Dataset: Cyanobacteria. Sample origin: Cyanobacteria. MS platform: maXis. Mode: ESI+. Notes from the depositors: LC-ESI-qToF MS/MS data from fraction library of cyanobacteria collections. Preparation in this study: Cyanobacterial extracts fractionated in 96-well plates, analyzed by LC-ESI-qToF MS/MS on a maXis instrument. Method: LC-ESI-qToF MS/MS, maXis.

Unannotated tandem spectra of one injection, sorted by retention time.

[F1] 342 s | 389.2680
mass | 153.1256 | 169.0452 | 195.1210 | 199.0095 | 219.1663 | 272.1524 | 302.2109 | 321.1827 | 323.2652 | 339.2290 | 345.2406 | 347.1956 | 373.2289 | 380.2237 | 386.2984 | 387.2471 | 387.2951 | 389.2657
intensity | 36 | 48 | 50 | 40 | 45 | 39 | 37 | 40 | 43 | 38 | 39 | 40 | 40 | 41 | 53 | 75 | 39 | 999

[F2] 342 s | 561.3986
mass | 124.8945 | 140.0415 | 159.0851 | 166.0905 | 203.1463 | 251.0491 | 281.2519 | 286.3037 | 317.1370 | 320.1706 | 343.2196 | 344.2194 | 367.7592 | 406.2049 | 425.1409 | 559.3779 | 559.8036 | 561.3964
intensity | 71 | 81 | 85 | 85 | 90 | 80 | 70 | 83 | 83 | 86 | 335 | 95 | 76 | 73 | 103 | 108 | 71 | 999

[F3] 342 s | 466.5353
mass | 130.0461 | 175.1432 | 184.1119 | 207.8962 | 214.2536 | 219.2134 | 242.2734 | 271.1553 | 295.1696 | 337.2036 | 343.2236 | 419.1772 | 421.1596 | 428.0690 | 463.3038 | 464.2088 | 464.3050 | 466.5347
intensity | 81 | 77 | 68 | 72 | 68 | 78 | 78 | 68 | 68 | 112 | 295 | 71 | 85 | 86 | 347 | 105 | 101 | 999

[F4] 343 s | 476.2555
mass | 148.0733 | 163.0749 | 172.0573 | 176.0690 | 180.1001 | 215.0614 | 270.0884 | 278.2104 | 343.2177 | 343.9517 | 408.2567 | 409.2078 | 421.2703 | 435.1070 | 455.5215 | 473.3482 | 474.3490 | 476.2542
intensity | 64 | 201 | 80 | 77 | 75 | 65 | 82 | 128 | 98 | 71 | 72 | 68 | 82 | 67 | 68 | 631 | 249 | 999

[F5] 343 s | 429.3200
mass | 121.0659 | 150.0704 | 158.9648 | 208.0600 | 217.1150 | 226.9508 | 233.2072 | 243.1790 | 311.2917 | 349.1789 | 375.2388 | 384.8049 | 396.2721 | 403.2907 | 426.7694 | 427.2217 | 427.2999 | 429.3186
intensity | 66 | 61 | 56 | 54 | 60 | 72 | 63 | 59 | 59 | 74 | 57 | 69 | 66 | 54 | 69 | 59 | 56 | 999

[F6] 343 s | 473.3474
mass | 103.0727 | 135.0774 | 148.0708 | 149.0629 | 163.0743 | 174.0600 | 193.8307 | 200.9543 | 303.0858 | 343.2301 | 372.1996 | 407.1363 | 408.2574 | 433.1302 | 440.2681 | 452.3728 | 459.0791 | 473.3433
intensity | 76 | 95 | 111 | 108 | 95 | 74 | 85 | 102 | 78 | 84 | 80 | 100 | 97 | 97 | 78 | 100 | 78 | 999

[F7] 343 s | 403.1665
mass | 129.0155 | 132.9879 | 142.1548 | 147.1183 | 185.0807 | 189.1030 | 257.1875 | 259.1524 | 289.1292 | 321.2383 | 322.2470 | 341.1893 | 383.1516 | 387.2094 | 400.2553 | 400.3031 | 401.1672 | 403.1662
intensity | 59 | 68 | 56 | 59 | 143 | 64 | 67 | 108 | 57 | 999 | 112 | 60 | 57 | 59 | 59 | 99 | 76 | 64

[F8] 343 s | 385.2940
mass | 83.9850 | 153.1255 | 178.8844 | 227.1201 | 228.1297 | 286.3190 | 303.8900 | 306.2130 | 309.2004 | 339.2000 | 343.1366 | 343.2267 | 345.2151 | 365.1539 | 367.2178 | 381.2414 | 383.1204 | 385.2923
intensity | 36 | 43 | 47 | 33 | 63 | 40 | 45 | 32 | 71 | 33 | 34 | 35 | 36 | 31 | 41 | 35 | 34 | 999

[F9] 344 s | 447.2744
mass | 133.0841 | 175.0035 | 199.0881 | 267.1559 | 288.1585 | 331.8076 | 335.1727 | 343.2282 | 363.1862 | 365.2104 | 365.2903 | 367.2173 | 372.1679 | 385.1675 | 405.1586 | 445.2953 | 445.3427 | 447.2707
intensity | 12 | 12 | 12 | 14 | 12 | 15 | 12 | 25 | 13 | 12 | 16 | 11 | 11 | 13 | 13 | 28 | 12 | 999

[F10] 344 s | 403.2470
mass | 129.0171 | 157.0121 | 159.1176 | 185.0829 | 259.1498 | 260.1524 | 261.1371 | 265.9992 | 321.2375 | 329.1775 | 361.2259 | 381.2447 | 384.2736 | 385.3471 | 400.4299 | 401.2175 | 401.2721 | 403.2446
intensity | 42 | 20 | 19 | 46 | 31 | 29 | 24 | 20 | 121 | 22 | 20 | 28 | 22 | 19 | 19 | 38 | 21 | 999

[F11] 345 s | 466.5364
mass | 158.9620 | 163.1517 | 182.1916 | 196.1257 | 236.0447 | 242.2826 | 259.9198 | 330.9056 | 339.1738 | 381.3302 | 399.1805 | 401.2865 | 445.3762 | 447.2723 | 463.2493 | 463.3008 | 464.3102 | 466.5343
intensity | 76 | 76 | 80 | 83 | 72 | 80 | 89 | 74 | 85 | 82 | 72 | 98 | 74 | 72 | 83 | 91 | 121 | 999

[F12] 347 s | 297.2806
mass | 93.0705 | 109.1001 | 124.1152 | 137.1332 | 152.1447 | 153.1306 | 158.9628 | 164.0223 | 167.1412 | 198.2440 | 226.9520 | 245.2301 | 258.0946 | 277.2251 | 278.1636 | 281.2501 | 293.2413 | 297.2793
intensity | 43 | 82 | 51 | 46 | 72 | 58 | 88 | 45 | 53 | 46 | 104 | 48 | 57 | 46 | 51 | 125 | 45 | 999

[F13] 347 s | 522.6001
mass | 136.1062 | 145.0474 | 169.0194 | 214.1810 | 232.1326 | 262.1747 | 268.1362 | 270.3193 | 271.3358 | 326.3102 | 326.9072 | 363.2549 | 455.1664 | 476.1708 | 486.2546 | 489.8022 | 500.6740 | 522.5967
intensity | 95 | 104 | 102 | 130 | 115 | 95 | 95 | 125 | 93 | 99 | 115 | 93 | 119 | 95 | 110 | 112 | 125 | 999

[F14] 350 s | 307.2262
mass | 116.9844 | 134.1008 | 224.7906 | 236.9875 | 247.2078 | 268.1784 | 271.2407 | 274.0336 | 293.8379 | 304.1952 | 305.1156 | 305.1592 | 305.2039 | 305.2460 | 305.2964 | 307.2228
intensity | 69 | 90 | 79 | 67 | 71 | 81 | 67 | 77 | 92 | 81 | 71 | 472 | 86 | 46 | 79 | 999

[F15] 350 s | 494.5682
mass | 241.1041 | 270.1667 | 287.1024 | 288.9193 | 309.1331 | 312.3429 | 340.0432 | 343.2328 | 383.2756 | 413.2581 | 419.8132 | 427.2420 | 459.3219 | 460.2735 | 491.3058 | 492.3015 | 492.5497 | 494.5656
intensity | 61 | 53 | 71 | 57 | 62 | 62 | 57 | 57 | 54 | 60 | 54 | 52 | 53 | 80 | 106 | 90 | 76 | 999

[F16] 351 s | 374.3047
mass | 55.9708 | 158.9693 | 190.9596 | 205.1960 | 244.0106 | 249.1541 | 285.7243 | 291.1961 | 296.1922 | 305.2088 | 335.2050 | 371.1627 | 372.1624 | 372.2453 | 374.3027
intensity | 46 | 35 | 44 | 35 | 39 | 35 | 46 | 31 | 37 | 44 | 46 | 34 | 76 | 38 | 999

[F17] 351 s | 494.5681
mass | 145.0997 | 216.0630 | 225.1811 | 226.9507 | 242.2885 | 243.2931 | 263.1860 | 284.2529 | 319.1311 | 323.1966 | 335.1103 | 413.2734 | 439.2027 | 447.2253 | 462.2598 | 491.2938 | 492.2918 | 494.5631
intensity | 61 | 59 | 60 | 148 | 60 | 63 | 64 | 79 | 63 | 64 | 67 | 60 | 68 | 70 | 77 | 217 | 67 | 999

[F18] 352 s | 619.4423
mass | 152.0511 | 176.1345 | 199.2141 | 226.9461 | 235.1433 | 237.0788 | 277.1416 | 345.2437 | 346.2464 | 351.2895 | 365.2631 | 395.8788 | 450.7505 | 456.2510 | 603.4680 | 616.3340 | 617.4279 | 619.4374
intensity | 103 | 85 | 112 | 70 | 67 | 72 | 92 | 76 | 81 | 69 | 78 | 89 | 74 | 78 | 72 | 67 | 92 | 999

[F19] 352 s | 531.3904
mass | 160.9274 | 161.0536 | 226.9467 | 258.8777 | 297.1794 | 299.2550 | 371.8301 | 403.9212 | 421.3875 | 463.1972 | 493.0964 | 497.8182 | 503.2675 | 504.8089 | 529.3026 | 529.3472 | 529.8407 | 531.3847
intensity | 43 | 34 | 36 | 37 | 33 | 36 | 36 | 33 | 38 | 38 | 33 | 52 | 31 | 36 | 31 | 33 | 33 | 999

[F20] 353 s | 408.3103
mass | 98.0951 | 142.1543 | 214.1805 | 215.1771 | 242.2101 | 243.2113 | 270.2397 | 271.2467 | 308.2929 | 326.2191 | 350.0630 | 365.1968 | 370.2427 | 405.2737 | 406.2036 | 406.2718 | 406.3159 | 408.3071
intensity | 43 | 40 | 356 | 54 | 122 | 63 | 182 | 82 | 46 | 50 | 47 | 56 | 58 | 43 | 54 | 52 | 42 | 999

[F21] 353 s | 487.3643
mass | 121.1048 | 174.2090 | 210.1108 | 216.9294 | 317.1608 | 335.0734 | 353.2611 | 365.1980 | 387.2313 | 408.2517 | 419.1841 | 445.1525 | 446.1481 | 473.3247 | 484.5911 | 485.2886 | 485.3461 | 487.3590
intensity | 50 | 39 | 40 | 39 | 41 | 43 | 40 | 42 | 38 | 39 | 40 | 47 | 45 | 39 | 54 | 98 | 74 | 999

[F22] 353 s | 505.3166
mass | 127.0338 | 139.1476 | 154.0598 | 199.1044 | 202.0240 | 207.0586 | 241.1218 | 260.8921 | 288.9217 | 305.2015 | 371.1493 | 398.1901 | 433.2049 | 437.2651 | 485.7263 | 502.3632 | 503.3386 | 505.3107
intensity | 78 | 59 | 60 | 63 | 59 | 60 | 62 | 66 | 59 | 64 | 64 | 70 | 59 | 66 | 59 | 69 | 166 | 999

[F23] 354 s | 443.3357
mass | 90.9800 | 174.1225 | 177.8819 | 226.9554 | 267.0970 | 293.1452 | 335.2633 | 347.3508 | 365.1947 | 374.2284 | 374.3008 | 376.3062 | 401.1903 | 407.3360 | 418.4149 | 441.2624 | 441.4493 | 443.3340
intensity | 66 | 58 | 58 | 55 | 56 | 67 | 51 | 49 | 55 | 65 | 156 | 51 | 73 | 51 | 60 | 110 | 60 | 999

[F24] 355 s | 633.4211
mass | 158.9623 | 167.1048 | 179.1048 | 222.9471 | 226.9523 | 362.9326 | 460.1913 | 485.2972 | 543.2871 | 562.3763 | 588.9883 | 595.8613 | 613.3340 | 616.5563 | 630.5043 | 631.3791 | 631.4141 | 633.4155
intensity | 86 | 95 | 111 | 93 | 84 | 240 | 97 | 77 | 93 | 79 | 111 | 111 | 77 | 91 | 80 | 134 | 91 | 999

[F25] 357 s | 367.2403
mass | 116.0520 | 151.1472 | 172.1158 | 199.0403 | 206.1924 | 226.2218 | 235.2077 | 246.0825 | 301.1759 | 325.2193 | 327.2319 | 328.2416 | 354.3175 | 365.0468 | 365.1373 | 365.1886 | 365.2635 | 367.2382
intensity | 103 | 79 | 81 | 81 | 90 | 68 | 95 | 81 | 83 | 149 | 388 | 99 | 68 | 118 | 86 | 116 | 107 | 999

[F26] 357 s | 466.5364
mass | 107.9680 | 111.0416 | 113.1358 | 193.0334 | 226.2128 | 262.9088 | 264.2333 | 266.2751 | 283.2543 | 321.3145 | 331.2712 | 353.3069 | 385.1903 | 415.4272 | 463.7848 | 464.2735 | 464.3035 | 466.5350
intensity | 59 | 65 | 56 | 53 | 61 | 57 | 52 | 60 | 57 | 71 | 56 | 55 | 65 | 57 | 56 | 52 | 64 | 999

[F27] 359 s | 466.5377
mass | 110.1040 | 128.9566 | 147.1155 | 166.9021 | 226.1677 | 232.0775 | 233.9761 | 237.1096 | 237.2199 | 242.2855 | 353.2954 | 369.2753 | 402.1676 | 407.3201 | 411.7378 | 432.4811 | 464.3546 | 466.5338
intensity | 101 | 78 | 80 | 62 | 83 | 97 | 69 | 64 | 71 | 76 | 62 | 85 | 76 | 65 | 69 | 69 | 76 | 999

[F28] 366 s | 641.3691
mass | 183.1167 | 210.1112 | 226.9565 | 263.1313 | 273.1906 | 347.2398 | 351.2563 | 374.2922 | 385.1595 | 404.7139 | 430.9121 | 435.1576 | 438.8779 | 490.4556 | 607.3963 | 611.4238 | 639.4117 | 641.3640
intensity | 61 | 55 | 76 | 55 | 56 | 56 | 61 | 67 | 63 | 58 | 62 | 58 | 67 | 116 | 70 | 67 | 72 | 999

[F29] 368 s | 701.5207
mass | 158.9639 | 199.1697 | 226.9490 | 271.2014 | 303.1514 | 331.1883 | 332.2067 | 345.1795 | 362.9280 | 430.9129 | 498.9029 | 535.8969 | 566.8918 | 593.9066 | 699.0264 | 699.3573 | 699.5580 | 701.5183
intensity | 91 | 40 | 119 | 42 | 40 | 40 | 50 | 43 | 143 | 175 | 48 | 42 | 59 | 40 | 44 | 59 | 64 | 999

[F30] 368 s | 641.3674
mass | 200.9485 | 223.1496 | 226.9484 | 257.2225 | 263.1285 | 283.2747 | 329.1742 | 375.2154 | 385.2459 | 439.1578 | 466.3301 | 575.1294 | 578.1351 | 607.3669 | 608.8735 | 611.4394 | 622.7100 | 641.3668
intensity | 82 | 98 | 130 | 98 | 84 | 88 | 82 | 98 | 92 | 86 | 124 | 80 | 114 | 100 | 84 | 90 | 114 | 999

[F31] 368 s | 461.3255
mass | 171.0642 | 189.8561 | 207.1424 | 213.1512 | 220.1721 | 264.2466 | 281.1519 | 348.1940 | 376.3148 | 389.0086 | 395.2584 | 437.2208 | 446.3515 | 450.2531 | 452.9723 | 458.3176 | 459.3225 | 461.3238
intensity | 87 | 75 | 108 | 94 | 98 | 96 | 83 | 85 | 125 | 79 | 75 | 83 | 77 | 77 | 75 | 100 | 121 | 999

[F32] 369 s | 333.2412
mass | 206.1785 | 239.2353 | 265.9575 | 313.2802 | 313.7338 | 330.7288 | 331.1956 | 331.2289 | 333.2419
intensity | 52 | 33 | 53 | 47 | 54 | 49 | 36 | 44 | 999

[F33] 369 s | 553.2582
mass | 198.9845 | 199.0940 | 201.1631 | 205.0912 | 209.1206 | 226.9591 | 270.9951 | 275.0923 | 282.2710 | 369.0162 | 371.2520 | 385.1876 | 419.1859 | 430.6880 | 438.1954 | 477.9836 | 551.3548 | 553.2555
intensity | 64 | 61 | 60 | 58 | 81 | 82 | 58 | 62 | 60 | 65 | 71 | 64 | 87 | 62 | 58 | 62 | 64 | 999

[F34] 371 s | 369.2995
mass | 163.1468 | 294.2134 | 301.2144 | 301.8848 | 307.7214 | 327.2314 | 328.2314 | 330.2186 | 339.2146 | 339.7573 | 346.2429 | 351.3136 | 352.3013 | 355.2926 | 367.2112 | 367.2437 | 367.3513 | 369.2972
intensity | 31 | 40 | 39 | 32 | 32 | 156 | 70 | 36 | 35 | 34 | 36 | 35 | 34 | 43 | 34 | 102 | 33 | 999

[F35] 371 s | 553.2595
mass | 158.0353 | 171.0486 | 179.9159 | 201.1659 | 202.0786 | 226.9770 | 231.1725 | 271.2080 | 288.9160 | 370.3093 | 404.9108 | 470.2922 | 477.3832 | 482.3221 | 537.3354 | 549.8763 | 550.0630 | 553.2516
intensity | 254 | 271 | 254 | 318 | 243 | 318 | 306 | 237 | 248 | 254 | 237 | 248 | 318 | 300 | 243 | 306 | 248 | 999

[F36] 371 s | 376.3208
mass | 156.9891 | 177.1426 | 211.1427 | 230.0544 | 289.1326 | 296.2068 | 306.7761 | 374.0909 | 374.2709 | 374.3020 | 376.3187
intensity | 78 | 80 | 84 | 74 | 93 | 91 | 80 | 82 | 137 | 197 | 999

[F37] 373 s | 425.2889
mass | 77.0806 | 103.0502 | 140.1449 | 175.1114 | 247.2419 | 327.2285 | 342.1376 | 356.9442 | 358.1537 | 365.2292 | 376.2679 | 382.1970 | 385.1780 | 387.2399 | 390.3318 | 419.0830 | 423.2690 | 425.2863
intensity | 68 | 83 | 64 | 64 | 91 | 81 | 68 | 73 | 73 | 76 | 66 | 85 | 90 | 101 | 69 | 108 | 79 | 999

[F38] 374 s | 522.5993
mass | 122.1037 | 166.1777 | 254.1454 | 263.1219 | 269.3005 | 301.2244 | 303.1582 | 341.0346 | 375.2461 | 391.2567 | 449.9911 | 454.3369 | 483.0037 | 485.3463 | 491.8122 | 519.8310 | 520.8387 | 522.5961
intensity | 70 | 74 | 73 | 69 | 60 | 66 | 63 | 83 | 69 | 94 | 74 | 62 | 63 | 59 | 60 | 70 | 73 | 999

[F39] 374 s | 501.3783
mass | 141.0937 | 149.0578 | 184.8903 | 221.0676 | 226.9521 | 234.0738 | 243.9396 | 251.1910 | 275.0589 | 280.9082 | 297.9798 | 320.8737 | 362.9261 | 379.1612 | 468.3130 | 477.1610 | 498.3151 | 501.3768
intensity | 65 | 68 | 117 | 75 | 230 | 86 | 66 | 77 | 71 | 65 | 72 | 66 | 66 | 90 | 87 | 68 | 78 | 999

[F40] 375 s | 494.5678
mass | 93.0743 | 148.9364 | 188.1052 | 242.2873 | 244.2878 | 288.9211 | 314.2448 | 352.6976 | 362.9285 | 401.9207 | 407.8871 | 425.1385 | 426.2224 | 429.2638 | 452.3216 | 457.3407 | 492.3008 | 494.5648
intensity | 65 | 46 | 54 | 72 | 48 | 65 | 40 | 44 | 56 | 41 | 46 | 59 | 43 | 43 | 42 | 50 | 48 | 999

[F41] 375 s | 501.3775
mass | 148.1142 | 159.9622 | 198.9646 | 210.1114 | 218.0511 | 226.9492 | 284.9113 | 291.2000 | 294.9375 | 320.8671 | 362.9250 | 385.9452 | 446.8896 | 461.3904 | 463.2011 | 464.4881 | 481.2011 | 501.3747
intensity | 47 | 51 | 37 | 45 | 40 | 233 | 36 | 37 | 42 | 39 | 47 | 44 | 40 | 50 | 75 | 43 | 39 | 999

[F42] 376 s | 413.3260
mass | 136.1227 | 170.1105 | 171.1191 | 175.1145 | 305.3421 | 308.2665 | 335.2573 | 344.1514 | 346.2699 | 350.2845 | 358.3114 | 371.1652 | 372.1649 | 377.3120 | 386.8222 | 411.2022 | 411.2569 | 413.3246
intensity | 43 | 36 | 62 | 40 | 43 | 38 | 39 | 43 | 40 | 39 | 37 | 170 | 52 | 42 | 40 | 38 | 58 | 999

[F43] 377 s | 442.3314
mass | 80.9313 | 159.9651 | 243.8593 | 256.2249 | 257.1275 | 270.2388 | 299.8382 | 304.2651 | 311.2980 | 328.2222 | 328.2583 | 336.2928 | 336.3293 | 376.3138 | 406.2217 | 419.3736 | 439.3093 | 442.3282
intensity | 59 | 76 | 91 | 65 | 60 | 185 | 63 | 56 | 54 | 66 | 69 | 60 | 59 | 141 | 75 | 54 | 66 | 999

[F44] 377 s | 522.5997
mass | 190.1252 | 209.1006 | 218.9193 | 222.1048 | 226.9562 | 244.9699 | 270.2457 | 271.3263 | 276.1530 | 355.1617 | 386.1884 | 430.0113 | 483.2933 | 489.4506 | 492.3385 | 500.9775 | 519.3278 | 522.5977
intensity | 46 | 47 | 38 | 59 | 45 | 55 | 45 | 42 | 57 | 44 | 46 | 40 | 44 | 43 | 41 | 55 | 46 | 999

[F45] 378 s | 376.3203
mass | 120.0065 | 128.9820 | 141.1295 | 156.1390 | 157.1399 | 175.0014 | 226.9534 | 255.2290 | 307.1566 | 317.2441 | 374.2665 | 374.3044 | 376.3200
intensity | 59 | 64 | 70 | 675 | 55 | 58 | 65 | 67 | 69 | 104 | 95 | 73 | 999

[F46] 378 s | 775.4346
mass | 156.1384 | 243.0688 | 399.2118 | 400.2166 | 401.2114 | 402.2102
intensity | 25 | 27 | 999 | 242 | 115 | 30

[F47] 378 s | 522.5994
mass | 124.8837 | 146.1199 | 158.9650 | 166.0884 | 215.0705 | 265.8118 | 270.3137 | 311.2928 | 323.1587 | 348.1241 | 372.1656 | 401.1761 | 473.3230 | 489.3188 | 519.3318 | 519.9957 | 520.5786 | 522.5976
intensity | 66 | 156 | 53 | 76 | 54 | 88 | 82 | 53 | 58 | 59 | 73 | 83 | 58 | 68 | 116 | 66 | 61 | 999

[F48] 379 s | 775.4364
mass | 185.1339 | 200.8722 | 200.9596 | 219.0454 | 243.9350 | 259.2080 | 281.2050 | 399.2104 | 400.2134 | 401.2083 | 402.2180 | 430.9159 | 466.5273 | 569.3450 | 612.7681 | 739.0031 | 755.7424 | 758.3273
intensity | 55 | 45 | 53 | 45 | 42 | 55 | 40 | 999 | 121 | 248 | 40 | 59 | 42 | 40 | 40 | 43 | 44 | 43

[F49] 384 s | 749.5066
mass | 226.9513 | 270.2421 | 272.2409 | 353.3629 | 436.3331 | 437.3464 | 438.3070 | 460.0638 | 494.5652 | 498.5650 | 654.3077 | 693.3477 | 709.3802 | 710.3800 | 711.3800 | 712.3746 | 746.8406 | 749.4980
intensity | 99 | 91 | 57 | 67 | 74 | 95 | 64 | 58 | 67 | 57 | 58 | 57 | 999 | 406 | 428 | 213 | 67 | 256

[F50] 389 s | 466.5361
mass | 95.0857 | 158.9598 | 179.1187 | 193.9693 | 226.9689 | 236.1246 | 242.2882 | 253.1256 | 290.7863 | 332.2251 | 362.1788 | 397.2066 | 423.1677 | 450.4562 | 463.3352 | 464.1800 | 466.5347
intensity | 92 | 183 | 94 | 103 | 82 | 96 | 128 | 87 | 87 | 82 | 87 | 87 | 94 | 96 | 85 | 85 | 999

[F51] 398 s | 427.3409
mass | 111.1152 | 111.8885 | 121.1010 | 169.1566 | 226.9500 | 283.2582 | 288.9205 | 327.0909 | 327.2241 | 362.6940 | 382.6844 | 424.2748 | 424.3229 | 424.4476 | 424.7780 | 425.2864 | 425.3404 | 427.3380
intensity | 60 | 71 | 57 | 59 | 373 | 63 | 72 | 96 | 71 | 69 | 76 | 63 | 71 | 68 | 61 | 88 | 73 | 999

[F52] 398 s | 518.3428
mass | 133.0820 | 167.0950 | 207.1082 | 226.9530 | 243.9461 | 252.8815 | 263.0867 | 311.0186 | 346.8810 | 347.2480 | 358.6879 | 388.8598 | 441.3043 | 475.3160 | 478.2142 | 515.3891 | 516.3935 | 518.3416
intensity | 127 | 119 | 130 | 148 | 185 | 145 | 162 | 125 | 153 | 130 | 165 | 252 | 142 | 148 | 125 | 999 | 591 | 924

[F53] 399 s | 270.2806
mass | 132.9878 | 147.1206 | 172.2217 | 187.1867 | 202.1322 | 215.1751 | 229.0442 | 229.1346 | 231.1754 | 233.8456 | 255.1585 | 255.2062 | 270.2798
intensity | 46 | 51 | 36 | 39 | 37 | 41 | 43 | 43 | 40 | 34 | 46 | 40 | 999

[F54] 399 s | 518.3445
mass | 226.9500 | 249.1012 | 265.1794 | 301.2798 | 309.6897 | 385.8907 | 453.1671 | 463.4296 | 471.9678 | 472.9021 | 475.3937 | 485.2720 | 508.8510 | 515.3380 | 515.3895 | 515.8417 | 516.3914 | 518.3494
intensity | 141 | 162 | 148 | 144 | 216 | 141 | 151 | 141 | 162 | 141 | 141 | 148 | 173 | 159 | 501 | 195 | 379 | 999

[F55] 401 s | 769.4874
mass | 184.8961 | 226.9523 | 227.9540 | 257.2165 | 265.1664 | 311.9249 | 313.2795 | 345.2006 | 362.9243 | 400.2158 | 430.9189 | 431.2708 | 498.9002 | 634.8738 | 738.4629 | 766.0319 | 766.5149 | 769.4877
intensity | 75 | 391 | 84 | 80 | 81 | 111 | 81 | 77 | 127 | 83 | 227 | 97 | 111 | 119 | 75 | 86 | 178 | 999

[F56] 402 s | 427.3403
mass | 170.0012 | 205.1822 | 226.9516 | 227.9552 | 239.2382 | 289.9145 | 299.1144 | 331.2461 | 358.0207 | 362.2541 | 369.2184 | 386.4458 | 388.1885 | 407.3326 | 412.7201 | 425.2814 | 425.3251 | 427.3408
intensity | 80 | 70 | 999 | 65 | 77 | 140 | 77 | 84 | 78 | 78 | 99 | 77 | 73 | 70 | 97 | 227 | 116 | 879

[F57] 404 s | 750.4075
mass | 103.0402 | 226.9513 | 251.0836 | 310.8251 | 339.2911 | 402.2877 | 685.4274 | 693.3437 | 694.3461 | 709.3793 | 710.3819 | 711.3745 | 712.3799 | 713.3906 | 746.4353 | 746.8650 | 747.8468 | 750.3990
intensity | 41 | 70 | 37 | 45 | 37 | 48 | 45 | 111 | 39 | 999 | 448 | 563 | 257 | 49 | 41 | 41 | 45 | 68

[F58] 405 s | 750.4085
mass | 189.1605 | 226.9536 | 377.9305 | 385.2368 | 622.3134 | 649.6575 | 653.3253 | 693.3481 | 694.3516 | 695.3491 | 709.3781 | 710.3821 | 711.3778 | 712.3820 | 713.3755 | 716.9516 | 746.8423 | 747.8922
intensity | 31 | 45 | 34 | 47 | 37 | 36 | 32 | 45 | 41 | 36 | 999 | 479 | 639 | 274 | 53 | 42 | 34 | 41

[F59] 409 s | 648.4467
mass | 159.1152 | 226.9527 | 238.1345 | 277.1752 | 285.2776 | 292.9107 | 335.2639 | 345.2702 | 362.9275 | 449.3033 | 544.3926 | 578.3741 | 579.8778 | 584.3783 | 614.3636 | 617.3384 | 617.3978 | 648.4425
intensity | 16 | 25 | 23 | 14 | 14 | 17 | 17 | 18 | 20 | 14 | 15 | 16 | 15 | 20 | 18 | 14 | 18 | 999

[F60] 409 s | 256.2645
mass | 85.9754 | 97.0949 | 98.0956 | 109.1022 | 109.8435 | 121.1601 | 163.8161 | 171.0331 | 173.0167 | 196.1539 | 197.9081 | 206.7704 | 208.8186 | 234.1138 | 237.1501 | 238.2517 | 252.1953 | 256.2638
intensity | 12 | 12 | 9 | 9 | 9 | 13 | 11 | 9 | 10 | 9 | 9 | 10 | 11 | 12 | 11 | 20 | 9 | 999

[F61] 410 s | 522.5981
mass | 160.9683 | 166.0882 | 185.8959 | 188.1383 | 209.1321 | 226.9539 | 270.3143 | 271.3163 | 329.2323 | 365.6638 | 395.2232 | 457.8437 | 480.8813 | 503.2782 | 519.8474 | 520.3174 | 520.5746 | 522.5959
intensity | 28 | 28 | 32 | 26 | 26 | 28 | 38 | 61 | 27 | 32 | 34 | 28 | 33 | 30 | 35 | 26 | 50 | 999

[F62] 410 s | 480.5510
mass | 111.0796 | 219.2081 | 229.2704 | 301.2076 | 356.2725 | 365.8617 | 385.2363 | 397.3188 | 398.3230 | 401.4388 | 422.0714 | 448.2332 | 453.3498 | 465.4483 | 477.3164 | 478.2927 | 478.5131 | 480.5479
intensity | 101 | 64 | 80 | 72 | 62 | 88 | 70 | 144 | 64 | 96 | 69 | 70 | 66 | 77 | 64 | 69 | 64 | 999

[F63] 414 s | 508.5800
mass | 137.1347 | 156.1368 | 195.1411 | 226.9523 | 227.2115 | 228.2355 | 294.2448 | 306.8884 | 371.1657 | 422.9885 | 437.9089 | 439.1492 | 442.3007 | 474.8225 | 505.4534 | 506.4730 | 506.5613 | 508.5780
intensity | 74 | 72 | 71 | 65 | 72 | 74 | 72 | 72 | 80 | 70 | 70 | 112 | 72 | 81 | 102 | 146 | 75 | 999

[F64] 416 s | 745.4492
mass | 173.1296 | 183.1229 | 226.9557 | 353.8958 | 362.9380 | 401.1924 | 430.9055 | 441.2927 | 472.8906 | 555.3791 | 663.3233 | 670.8839 | 693.3580 | 709.3822 | 710.3839 | 743.4792 | 743.5449 | 745.4559
intensity | 71 | 71 | 151 | 67 | 67 | 77 | 81 | 73 | 84 | 76 | 74 | 73 | 76 | 999 | 164 | 95 | 90 | 154

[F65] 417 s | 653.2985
mass | 159.1207 | 216.9278 | 226.9526 | 362.9308 | 494.2396 | 503.2438 | 506.2271 | 507.2782 | 520.4706 | 535.2668 | 537.2567 | 552.2777 | 634.5815 | 650.4195 | 650.9280 | 651.1457 | 651.4147 | 653.2974
intensity | 76 | 79 | 143 | 90 | 84 | 138 | 78 | 102 | 94 | 93 | 83 | 145 | 94 | 134 | 238 | 83 | 289 | 999

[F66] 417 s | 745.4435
mass | 200.9547 | 226.9468 | 249.1710 | 288.9167 | 337.8607 | 392.9090 | 404.9158 | 419.1908 | 472.8950 | 563.3895 | 609.8085 | 615.3593 | 679.4309 | 695.9366 | 696.6245 | 709.3815 | 710.3807 | 736.5790
intensity | 70 | 75 | 65 | 79 | 64 | 99 | 70 | 67 | 64 | 73 | 78 | 65 | 93 | 65 | 64 | 999 | 260 | 69

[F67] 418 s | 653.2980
mass | 136.0531 | 226.9522 | 362.9253 | 446.8613 | 451.2004 | 465.2297 | 520.4662 | 536.2703 | 537.2598 | 550.2903 | 552.2679 | 576.2654 | 650.1221 | 650.4182 | 650.5217 | 650.9246 | 651.4174 | 653.2953
intensity | 91 | 198 | 93 | 99 | 133 | 110 | 104 | 93 | 108 | 94 | 111 | 153 | 110 | 246 | 88 | 108 | 209 | 999

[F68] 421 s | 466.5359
mass | 101.0583 | 135.0013 | 226.9468 | 242.2906 | 257.2261 | 258.2740 | 266.7469 | 267.8336 | 270.2421 | 299.0221 | 332.1964 | 340.2154 | 350.3515 | 362.9369 | 450.4861 | 464.3133 | 464.3700 | 466.5347
intensity | 25 | 25 | 29 | 26 | 31 | 28 | 27 | 26 | 52 | 25 | 25 | 24 | 25 | 31 | 25 | 27 | 143 | 999

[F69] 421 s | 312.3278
mass | 107.9724 | 174.9382 | 184.2091 | 257.1846 | 268.2766 | 270.2751 | 310.1322 | 310.2578 | 310.3244 | 312.3259
intensity | 64 | 91 | 63 | 76 | 87 | 144 | 53 | 63 | 81 | 999

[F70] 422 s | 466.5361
mass | 158.9704 | 221.0447 | 226.9525 | 237.2242 | 242.2122 | 269.0958 | 270.2386 | 271.2526 | 286.9987 | 298.2769 | 325.1331 | 350.8551 | 360.7608 | 397.3513 | 399.2735 | 464.2426 | 464.3692 | 466.5359
intensity | 36 | 40 | 36 | 41 | 65 | 43 | 116 | 104 | 40 | 75 | 38 | 40 | 48 | 42 | 39 | 36 | 444 | 999

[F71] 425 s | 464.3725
mass | 214.2422 | 226.9520 | 242.2158 | 243.2070 | 270.2383 | 298.2668 | 299.2766 | 319.9076 | 334.2449 | 343.2436 | 362.9404 | 398.3308 | 411.6944 | 430.9046 | 453.8583 | 462.4709 | 462.8561 | 464.3705
intensity | 70 | 122 | 208 | 67 | 188 | 66 | 60 | 63 | 99 | 74 | 72 | 67 | 60 | 61 | 110 | 74 | 64 | 999

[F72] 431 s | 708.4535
mass | 158.0654 | 188.1028 | 242.9494 | 303.1170 | 315.1206 | 434.9937 | 477.9836 | 493.3114 | 494.3179 | 519.3307 | 520.3360 | 577.3846 | 597.5985 | 619.5726 | 705.5059 | 705.9749 | 706.6174 | 708.4506
intensity | 22 | 18 | 19 | 20 | 20 | 19 | 21 | 173 | 58 | 196 | 30 | 19 | 22 | 26 | 39 | 29 | 27 | 999

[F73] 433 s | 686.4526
mass | 187.1592 | 226.9514 | 254.1515 | 289.2505 | 521.4697 | 522.5928 | 550.7313 | 606.4102 | 637.0828 | 650.4161 | 651.4321 | 659.6508 | 683.4395 | 683.5365 | 684.1318 | 684.4582 | 684.6403 | 686.4473
intensity | 41 | 147 | 56 | 40 | 41 | 48 | 44 | 43 | 52 | 103 | 49 | 41 | 83 | 46 | 72 | 87 | 55 | 999

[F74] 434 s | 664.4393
mass | 226.9522 | 242.9365 | 322.8644 | 362.9231 | 413.2700 | 430.9081 | 449.2949 | 450.3057 | 475.3119 | 559.3654 | 579.5597 | 592.4969 | 628.4067 | 661.4163 | 661.4636 | 662.4586 | 662.5237 | 664.4308
intensity | 150 | 51 | 49 | 88 | 63 | 90 | 61 | 66 | 77 | 51 | 52 | 56 | 72 | 59 | 108 | 207 | 74 | 999
